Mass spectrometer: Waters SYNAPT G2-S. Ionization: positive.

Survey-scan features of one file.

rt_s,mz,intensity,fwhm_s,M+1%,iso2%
698,139.105,2.8e2,8,-,-
698,414.144,2.8e2,6,-,-
698,489.214,2.5e2,11,-,-
698,273.169,3.5e2,5,-,-
698,662.290,3.4e2,7,65,-
698,314.341,3.3e2,5,-,-
699,435.204,5.8e2,3,-,-
699,195.170,5.0e2,5,-,-
699,465.244,3.9e2,4,-,-
699,449.270,5.4e2,6,-,-
699,255.241,4.6e2,4,-,-
699,305.127,3.6e2,4,-,-
699,357.242,3.1e2,4,-,-
699,113.053,2.4e2,13,-,-
700,229.137,5.2e2,4,-,-
700,609.396,5.2e2,8,55,-
700,653.428,4.3e2,6,-,-
700,293.208,5.2e2,8,-,-
700,293.153,4.3e2,6,-,-
700,284.330,3.0e2,15,-,-
700,251.089,2.7e2,3,-,-
701,631.411,6.0e2,4,-,-
701,159.110,4.1e2,4,-,-
701,179.102,3.9e2,5,-,-
701,413.271,3.0e2,12,-,-
701,425.293,2.9e2,5,-,-
701,247.203,2.8e2,4,-,-
701,175.106,2.5e2,17,-,-
701,209.093,2.4e2,9,-,-
702,105.026,6.3e2,5,-,-
702,313.162,5.0e2,4,-,-
702,200.140,3.9e2,7,-,-
702,229.192,3.9e2,5,-,-
702,134.062,3.5e2,7,-,-
702,265.213,3.5e2,4,-,-
702,610.400,3.2e2,4,-,-
704,135.073,3.4e2,5,-,-
704,207.170,3.3e2,6,-,-
704,147.110,2.9e2,4,-,-
704,257.171,2.8e2,4,-,-
704,145.094,3.7e2,6,-,-
704,117.063,3.6e2,8,-,-
704,273.164,3.5e2,5,-,-
704,553.818,2.9e2,7,-,-
704,251.087,2.8e2,9,-,-
704,441.304,2.7e2,10,-,-
704,241.213,6.3e2,8,-,-
704,160.118,6.2e2,3,-,-
704,263.196,5.5e2,8,-,-
704,118.071,5.4e2,6,-,-
704,209.186,3.3e2,16,-,-
704,329.139,2.4e2,7,-,-
705,609.405,4.8e2,6,-,-
705,311.198,3.8e2,5,-,-
705,534.839,3.5e2,7,107,-
705,133.094,2.7e2,14,-,-
705,140.987,2.4e2,6,-,-
705,237.183,2.3e2,7,-,-
706,413.141,5.9e2,21,38,-
706,544.352,5.3e2,4,-,-
706,545.831,5.2e2,4,-,-
706,265.175,3.0e2,7,-,-
706,297.090,2.7e2,3,-,-
706,556.852,2.5e2,2,-,-
706,451.181,5.1e2,4,-,-
706,165.985,4.2e2,4,-,-
706,469.298,3.9e2,2,-,-
706,1025.661,3.7e2,6,-,-
706,566.368,3.5e2,8,-,-
706,554.319,3.0e2,6,-,-
706,148.080,2.5e2,15,-,-
706,459.363,2.4e2,4,-,-
707,1068.697,4.8e2,6,-,-
707,501.803,4.4e2,7,53,-
707,398.170,4.2e2,7,-,-
707,429.302,4.1e2,5,-,-
707,491.315,3.9e2,5,-,-
707,510.292,3.1e2,5,-,-
708,425.270,6.0e2,6,-,-
708,605.367,4.8e2,7,-,-
708,531.804,4.0e2,9,-,-
708,451.285,3.5e2,13,-,-
708,467.258,3.1e2,4,-,-
708,356.301,2.9e2,4,-,-
708,251.090,2.8e2,5,-,-
708,509.788,2.8e2,7,-,-
708,221.113,2.6e2,4,-,-
708,455.298,6.1e2,9,-,-
708,282.279,5.9e2,5,-,-
708,523.816,5.8e2,5,73,-
708,447.282,5.0e2,6,-,-
708,823.342,4.4e2,17,-,-
708,458.274,3.8e2,7,-,-
708,920.585,3.7e2,7,84,-
709,512.825,4.9e2,8,71,-
709,227.199,3.4e2,5,-,-
709,920.602,3.4e2,5,92,-
709,502.301,2.5e2,6,-,-
709,479.788,5.0e2,6,-,-
709,505.192,4.0e2,4,-,-
709,106.066,2.6e2,7,-,-
710,354.291,3.2e2,3,-,-
710,875.549,2.9e2,9,-,-
710,556.473,2.9e2,4,-,-
710,147.110,2.6e2,6,-,-
710,423.277,2.6e2,6,-,-
710,341.095,2.5e2,3,-,-
711,219.170,6.1e2,8,-,-
711,913.516,5.8e2,7,65,-
711,285.094,5.5e2,7,-,-
711,457.773,4.7e2,7,-,-
711,957.538,4.2e2,6,66,-
711,237.073,3.2e2,30,-,-
711,373.191,2.6e2,6,-,-
712,897.528,2.8e2,7,-,-
712,125.075,2.5e2,7,-,-
712,455.293,5.9e2,8,78,-
712,744.481,3.7e2,4,-,-
712,335.222,3.4e2,10,-,-
712,831.527,3.4e2,8,-,-
712,119.079,2.7e2,16,-,-
713,913.506,5.8e2,8,-,-
713,428.381,4.4e2,3,-,-
713,345.248,4.0e2,8,-,-
713,310.310,3.7e2,12,-,-
713,199.175,3.4e2,12,-,-
713,853.509,3.3e2,4,-,-
715,322.183,2.7e2,16,-,-
715,165.107,2.5e2,5,-,-
715,253.103,2.5e2,8,-,-
715,179.125,2.4e2,5,-,-
715,809.478,5.6e2,1,-,-
715,495.259,4.0e2,14,-,-
715,309.204,3.6e2,10,-,-
715,395.244,3.3e2,8,-,-
715,383.207,2.4e2,8,-,-
716,273.166,5.3e2,10,-,-
716,164.072,4.4e2,7,-,-
716,962.469,4.2e2,4,-,-
716,787.488,4.0e2,7,-,-
716,831.514,3.8e2,6,-,-
716,77.031,3.6e2,10,-,-
716,109.094,2.7e2,14,-,-
716,854.513,2.5e2,4,-,-
716,620.456,3.5e2,3,-,-
716,282.277,3.4e2,7,-,-
716,192.156,3.3e2,8,-,-
716,339.166,3.3e2,4,-,-
716,236.165,3.3e2,17,-,-
716,311.201,3.0e2,7,-,-
716,743.461,2.8e2,6,-,-
716,204.104,2.3e2,2,-,-
717,963.460,4.6e2,8,-,-
717,126.096,3.8e2,10,-,-
717,480.283,2.9e2,5,-,-
717,327.075,2.9e2,6,-,-
718,229.138,4.2e2,10,-,-
719,512.298,3.9e2,7,-,-
719,372.314,2.8e2,8,-,-
719,397.274,2.5e2,14,-,-
719,577.224,3.9e2,6,-,-
719,219.173,2.7e2,6,-,-
719,245.222,2.6e2,7,-,-
719,183.107,2.5e2,9,-,-
719,233.073,2.5e2,31,-,-
720,93.026,5.8e2,4,-,-
720,205.081,5.2e2,5,-,-
720,195.096,4.0e2,5,-,-
720,219.987,3.8e2,4,-,-
720,321.243,2.8e2,8,-,-
720,316.287,2.7e2,5,-,-
720,289.215,2.6e2,17,-,-
720,472.347,2.5e2,5,-,-
721,509.297,6.0e2,5,-,-
721,628.404,5.8e2,6,-,-
721,413.073,5.6e2,5,21,-
721,274.051,5.0e2,4,-,-
721,493.324,4.9e2,5,-,-
721,471.341,4.8e2,5,-,-
721,357.263,3.4e2,4,-,-
721,133.079,2.9e2,10,-,-
722,121.058,5.8e2,7,-,-
722,251.163,5.7e2,6,-,-
722,120.049,4.0e2,5,-,-
722,466.270,3.2e2,4,-,-
722,233.185,3.1e2,7,-,-
722,178.092,3.0e2,8,-,-
722,225.181,2.9e2,3,-,-
722,585.377,2.8e2,3,-,-
722,575.116,2.4e2,7,-,-
723,400.312,6.0e2,5,-,-
723,251.160,4.3e2,10,-,-
723,584.372,3.5e2,5,-,-
723,209.185,3.3e2,8,-,-
723,319.149,2.6e2,5,-,-
723,170.091,2.4e2,9,-,-
724,839.311,5.3e2,2,-,-
724,490.228,4.2e2,8,-,-
724,219.207,3.8e2,11,-,-
724,540.347,3.2e2,6,-,-
